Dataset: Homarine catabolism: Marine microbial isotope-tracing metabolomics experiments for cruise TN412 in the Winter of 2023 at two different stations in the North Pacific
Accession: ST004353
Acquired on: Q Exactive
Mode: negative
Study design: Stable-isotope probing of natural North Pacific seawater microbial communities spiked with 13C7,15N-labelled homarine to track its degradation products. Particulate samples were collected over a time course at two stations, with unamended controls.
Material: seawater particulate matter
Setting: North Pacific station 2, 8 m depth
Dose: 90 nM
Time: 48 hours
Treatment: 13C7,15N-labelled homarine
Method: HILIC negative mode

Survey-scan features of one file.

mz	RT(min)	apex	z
199.073	1.33	4.7e4	-
365.061	1.35	6.7e4	-
95.060	1.35	6.3e4	-
560.316	1.35	6.2e4	-
93.045	1.35	6.1e4	-
719.263	1.35	5.5e4	-
243.100	1.35	4.9e4	-
351.045	1.36	1.6e5	-
315.064	1.36	7.3e4	-
114.935	1.36	7.1e4	-
135.970	1.36	5.8e4	-
275.202	1.38	2.3e5	-
417.976	1.38	4.7e4	-
273.186	1.39	3.1e5	-
301.048	1.39	1.4e5	-
343.228	1.39	6.4e4	-
311.169	1.39	5.0e4	-
251.202	1.41	1.6e5	-
76.987	1.41	1.5e5	-
359.223	1.41	1.1e5	-
287.033	1.41	9.3e4	-
249.186	1.42	9.4e4	-
325.202	1.42	6.2e4	-
113.035	1.42	6.0e4	-
276.205	1.42	5.0e4	-
71.013	1.42	4.2e4	-
253.218	1.44	5.5e4	-
138.019	1.44	5.5e4	-
127.050	1.44	5.1e4	-
94.004	1.44	4.8e4	-
293.176	1.46	4.0e5	-
247.170	1.46	3.9e5	1
225.186	1.46	2.5e5	-
387.170	1.46	7.8e4	-
274.190	1.46	6.5e4	-
317.212	1.47	1.2e5	-
223.170	1.47	6.2e4	-
237.035	1.49	1.4e5	-
309.171	1.49	1.1e5	-
267.197	1.49	8.2e4	-
221.155	1.49	8.2e4	-
79.029	1.49	7.3e4	-
331.192	1.49	5.7e4	-
289.181	1.50	3.0e5	1
141.001	1.50	1.2e5	-
228.205	1.50	1.1e5	-
283.637	1.50	5.2e4	-
205.123	1.50	5.0e4	-
291.197	1.52	2.9e5	1
333.207	1.52	1.8e5	-
307.192	1.52	1.1e5	-
305.176	1.52	1.0e5	-
329.128	1.52	6.5e4	-
212.017	1.52	6.3e4	-
297.171	1.52	5.8e4	-
283.630	1.52	5.0e4	-
87.008	1.52	4.7e4	-
294.179	1.53	9.5e4	-
63.999	1.53	7.7e4	-
323.223	1.53	7.0e4	-
507.835	1.53	6.7e4	-
168.049	1.53	6.0e4	-
590.814	1.53	5.8e4	-
230.105	1.53	5.7e4	-
197.154	1.53	4.6e4	-
214.081	1.55	2.0e5	-
269.213	1.55	1.0e5	-
98.035	1.55	9.0e4	-
265.181	1.55	8.3e4	-
213.186	1.55	5.1e4	-
191.107	1.55	4.6e4	-
118.991	1.56	2.2e5	-
263.166	1.56	1.5e5	-
185.154	1.56	1.1e5	-
212.876	1.56	5.8e4	-
337.239	1.56	5.6e4	-
442.865	1.56	4.9e4	-
243.100	1.56	4.5e4	-
162.982	1.58	3.7e5	-
134.035	1.58	3.1e5	-
122.035	1.58	2.8e5	-
134.071	1.58	1.7e5	-
111.019	1.58	1.2e5	-
107.037	1.58	1.1e5	-
185.083	1.58	9.8e4	-
377.234	1.58	7.7e4	-
134.059	1.58	6.2e4	-
151.062	1.58	6.1e4	-
211.278	1.58	5.5e4	-
123.019	1.58	4.3e4	-
158.046	1.59	8.3e4	-
187.073	1.59	5.6e4	-
228.089	1.59	5.6e4	-
152.046	1.59	5.5e4	-
212.132	1.59	5.3e4	-
120.019	1.59	5.1e4	-
61.018	1.61	1.7e5	-
211.912	1.61	5.1e4	-
90.009	1.62	2.8e5	-
201.078	1.62	8.8e4	-
309.208	1.62	6.5e4	-
211.073	1.62	5.9e4	-
139.050	1.62	5.0e4	-
84.008	1.64	9.4e4	-
167.960	1.64	4.8e4	-
165.040	1.64	4.3e4	-
173.118	1.65	1.4e5	-
349.202	1.65	5.6e4	-
187.133	1.65	5.1e4	-
61.017	1.67	3.4e5	-
165.091	1.67	3.0e5	-
206.559	1.67	8.1e4	-
121.059	1.67	7.2e4	-
154.086	1.67	6.7e4	-
124.971	1.67	5.9e4	-
143.035	1.67	5.7e4	-
199.043	1.69	1.1e5	-
112.985	1.69	5.6e4	-
313.145	1.69	5.1e4	-
194.043	1.70	1.5e5	-
169.051	1.70	5.6e4	-
204.089	1.72	9.3e4	-
146.054	1.72	5.8e4	-
228.089	1.72	5.4e4	-
255.100	1.72	4.9e4	-
177.091	1.73	2.6e5	-
135.970	1.73	6.3e4	-
196.170	1.73	5.5e4	-
351.218	1.76	8.9e4	-
271.086	1.76	5.5e4	-
295.405	1.76	4.5e4	-
319.140	1.78	2.9e5	1
61.027	1.78	6.9e4	-
159.102	1.78	6.7e4	-
173.023	1.78	6.1e4	-
199.134	1.78	5.5e4	-
151.039	1.78	5.0e4	-
179.034	1.79	8.6e4	-
216.965	1.82	1.0e5	-
160.084	1.82	6.3e4	-
196.062	1.82	6.3e4	-
163.076	1.82	4.8e4	-
214.969	1.84	2.0e5	-
96.008	1.84	8.1e4	-
93.045	1.84	5.6e4	-
417.976	1.84	5.3e4	-
99.055	1.84	4.4e4	-
101.023	1.84	4.3e4	-
277.156	1.84	4.2e4	-
110.035	1.85	3.7e5	-
138.066	1.85	2.7e5	-
84.044	1.85	1.3e5	-
125.071	1.85	6.5e4	-
137.046	1.85	5.5e4	-
149.082	1.85	5.1e4	-
85.040	1.85	5.0e4	-
61.037	1.85	5.0e4	-
155.035	1.85	4.2e4	-
165.019	1.87	6.3e4	-
83.043	1.87	4.9e4	-
94.004	1.87	4.2e4	-
139.076	1.89	7.4e4	-
159.007	1.89	7.1e4	-
151.062	1.89	6.3e4	-
141.091	1.89	5.8e4	-
107.049	1.89	5.5e4	-
230.105	1.89	4.3e4	-
802.741	1.89	4.2e4	-
197.082	1.90	8.8e4	-
136.051	1.92	4.3e5	-
146.071	1.92	2.2e5	-
172.062	1.92	2.2e5	-
121.040	1.92	2.0e5	-
216.089	1.92	1.1e5	-
202.073	1.92	1.1e5	-
225.089	1.92	9.8e4	-
174.078	1.92	9.7e4	-
117.045	1.92	7.3e4	-
71.013	1.92	5.8e4	-
187.073	1.92	5.6e4	-
112.039	1.92	5.4e4	-
135.044	1.93	6.9e4	-
61.017	1.95	3.1e5	-
201.149	1.95	1.3e5	-
114.935	1.95	6.5e4	-
243.172	1.95	5.1e4	-
211.912	1.95	4.7e4	-
129.091	1.96	4.0e5	-
61.017	1.98	2.8e5	-
242.176	1.98	2.4e5	-
185.027	1.99	9.2e4	-
98.035	1.99	9.2e4	-
145.086	2.01	9.5e4	-
112.984	2.01	9.4e4	-
143.035	2.02	4.4e4	-
146.054	2.04	5.6e4	-
61.002	2.05	2.3e5	-
115.029	2.07	7.0e4	-
196.010	2.07	5.2e4	-
150.030	2.07	5.1e4	-
239.140	2.07	5.0e4	-
107.043	2.08	4.8e5	1
76.987	2.08	2.2e5	-
90.009	2.08	2.1e5	-
144.056	2.08	1.9e5	-
135.067	2.08	1.8e5	-
116.024	2.08	1.3e5	-
227.092	2.08	1.1e5	-
158.072	2.08	1.0e5	-
300.182	2.08	8.4e4	-
239.105	2.08	6.3e4	-
169.051	2.08	5.3e4	-
147.030	2.08	5.3e4	-
155.035	2.08	5.1e4	-
93.028	2.08	4.8e4	-
125.071	2.08	4.6e4	-
200.057	2.08	4.6e4	-
131.043	2.08	4.6e4	-
507.836	2.08	4.4e4	-
85.040	2.08	4.3e4	-
96.987	2.10	2.1e5	-
213.089	2.10	9.1e4	-
237.089	2.10	4.5e4	-
613.800	2.11	4.2e4	-
193.108	2.13	1.4e5	-
224.985	2.13	1.2e5	-
312.012	2.13	9.5e4	-
105.055	2.13	8.9e4	-
125.060	2.13	6.7e4	-
146.024	2.13	4.3e4	-
103.028	2.13	4.2e4	-
179.038	2.14	2.7e5	-
171.102	2.14	1.6e5	-
199.007	2.14	1.1e5	-
654.789	2.14	7.2e4	-
227.105	2.14	4.7e4	-
114.935	2.16	5.2e4	-
137.071	2.16	4.3e4	-
138.019	2.17	1.8e5	-
137.023	2.17	1.2e5	-
180.033	2.17	9.8e4	-
229.156	2.17	7.2e4	-
228.161	2.17	4.2e4	-
129.055	2.19	9.0e4	-
154.087	2.19	8.0e4	-
185.976	2.22	5.0e4	-
74.990	2.24	4.3e5	-
92.021	2.24	2.2e5	-
93.018	2.24	1.4e5	-
93.000	2.24	1.1e5	-
283.119	2.24	1.1e5	-
148.112	2.24	4.5e4	-
121.029	2.25	1.1e5	-
305.124	2.25	9.8e4	-
87.008	2.25	5.2e4	-
225.161	2.25	4.8e4	-
99.055	2.25	4.4e4	-
163.039	2.27	4.7e4	-
170.996	2.27	4.5e4	-
131.070	2.28	3.2e5	-
157.086	2.28	1.5e5	-
213.043	2.28	1.1e5	-
155.071	2.28	8.5e4	-
113.060	2.28	5.3e4	-
237.124	2.30	3.7e5	1
98.955	2.30	1.2e5	-
199.061	2.30	8.1e4	-
169.086	2.30	7.9e4	-
208.110	2.30	6.8e4	-
115.039	2.30	6.4e4	-
151.039	2.30	6.1e4	-
107.049	2.30	5.8e4	-
90.009	2.31	2.6e5	-
93.008	2.31	1.7e5	-
98.035	2.31	9.3e4	-
101.060	2.33	3.2e5	-
76.987	2.33	2.4e5	-
97.040	2.33	1.8e5	-
94.040	2.33	1.1e5	-
79.029	2.33	9.2e4	-
137.046	2.33	8.0e4	-
160.070	2.33	4.9e4	-
66.009	2.34	4.6e5	-
147.067	2.34	3.9e5	-
122.035	2.34	3.8e5	-
107.024	2.34	3.1e5	-
96.056	2.34	2.7e5	-
173.083	2.34	2.6e5	-
146.071	2.34	2.4e5	-
108.056	2.34	2.2e5	-
149.046	2.34	2.0e5	-
198.078	2.34	1.7e5	-
160.051	2.34	1.5e5	-
135.055	2.34	1.4e5	-
108.039	2.34	9.8e4	-
122.071	2.34	9.1e4	-
135.030	2.34	9.0e4	-
94.004	2.34	7.3e4	-
117.020	2.34	7.0e4	-
230.105	2.34	6.3e4	-
143.035	2.34	6.2e4	-
199.073	2.34	6.1e4	-
101.988	2.34	4.9e4	-
134.046	2.34	4.5e4	-
189.089	2.34	4.4e4	-
118.040	2.36	4.2e5	-
146.035	2.36	1.3e5	-
173.046	2.36	1.1e5	-
156.056	2.36	1.1e5	-
142.040	2.36	9.2e4	-
243.100	2.36	6.8e4	-
191.057	2.36	6.5e4	-
229.084	2.36	5.9e4	-
223.074	2.36	5.5e4	-
108.032	2.36	5.0e4	-
176.057	2.36	4.5e4	-
74.024	2.39	1.0e5	-
76.003	2.39	5.6e4	-
119.035	2.39	4.3e4	-
211.073	2.40	5.9e4	-
164.046	2.42	6.9e4	-
149.082	2.42	5.9e4	-
791.739	2.42	5.9e4	-
115.050	2.42	4.7e4	-
124.051	2.43	3.8e5	-
61.017	2.43	2.0e5	-
161.046	2.43	1.6e5	-
119.024	2.43	1.5e5	-
202.073	2.43	1.5e5	-
184.062	2.43	1.3e5	-
160.062	2.43	1.3e5	-
74.993	2.43	1.2e5	-
179.057	2.43	1.1e5	-
123.067	2.43	1.1e5	-
148.062	2.43	9.7e4	-
196.062	2.43	9.4e4	-
138.030	2.43	9.4e4	-
180.958	2.43	8.7e4	-
147.030	2.43	8.3e4	-
146.054	2.43	8.2e4	-
150.030	2.43	8.1e4	-
166.062	2.43	7.7e4	-
72.008	2.43	7.3e4	-
140.046	2.43	6.6e4	-
201.089	2.43	6.4e4	-
85.040	2.43	6.2e4	-
72.992	2.43	5.9e4	-
178.062	2.43	5.8e4	-
103.029	2.43	5.7e4	-
246.930	2.43	5.7e4	-
368.384	2.43	5.4e4	-
149.054	2.43	5.1e4	-
90.970	2.43	5.1e4	-
119.048	2.43	4.9e4	-
71.013	2.43	4.8e4	-
180.077	2.43	4.7e4	-
164.065	2.43	4.7e4	-
147.056	2.43	4.5e4	-
215.093	2.43	4.5e4	-
209.045	2.45	1.1e5	-
183.067	2.45	1.1e5	-
293.176	2.45	5.9e4	-
110.024	2.45	5.4e4	-
80.916	2.45	4.8e4	-
116.024	2.46	1.8e5	-
119.060	2.46	1.7e5	-
94.029	2.46	1.3e5	-
174.078	2.46	1.1e5	-
213.089	2.46	9.8e4	-
84.027	2.46	8.8e4	-
228.089	2.46	8.4e4	-
117.045	2.46	7.5e4	-
227.105	2.46	7.0e4	-
218.104	2.46	6.2e4	-
255.100	2.46	5.8e4	-
131.043	2.46	5.3e4	-
112.039	2.46	5.2e4	-
241.084	2.46	4.4e4	-
205.073	2.46	4.3e4	-
265.130	2.48	1.0e5	-
172.070	2.48	4.6e4	-
170.996	2.48	4.5e4	-
61.001	2.49	3.4e5	-
683.441	2.49	4.9e4	-
213.074	2.51	1.6e5	-
61.017	2.54	3.3e5	-
791.741	2.56	5.9e4	-
249.023	2.60	2.8e5	1
166.062	2.60	7.7e4	-
187.073	2.60	5.3e4	-
89.013	2.63	1.9e5	-
211.073	2.63	7.1e4	-
368.384	2.63	4.6e4	-
178.062	2.63	4.2e4	-
151.039	2.65	5.3e4	-
131.043	2.65	5.2e4	-
155.036	2.65	5.2e4	-
199.170	2.65	4.5e4	-
453.850	2.66	6.0e4	-
114.935	2.73	5.7e4	-
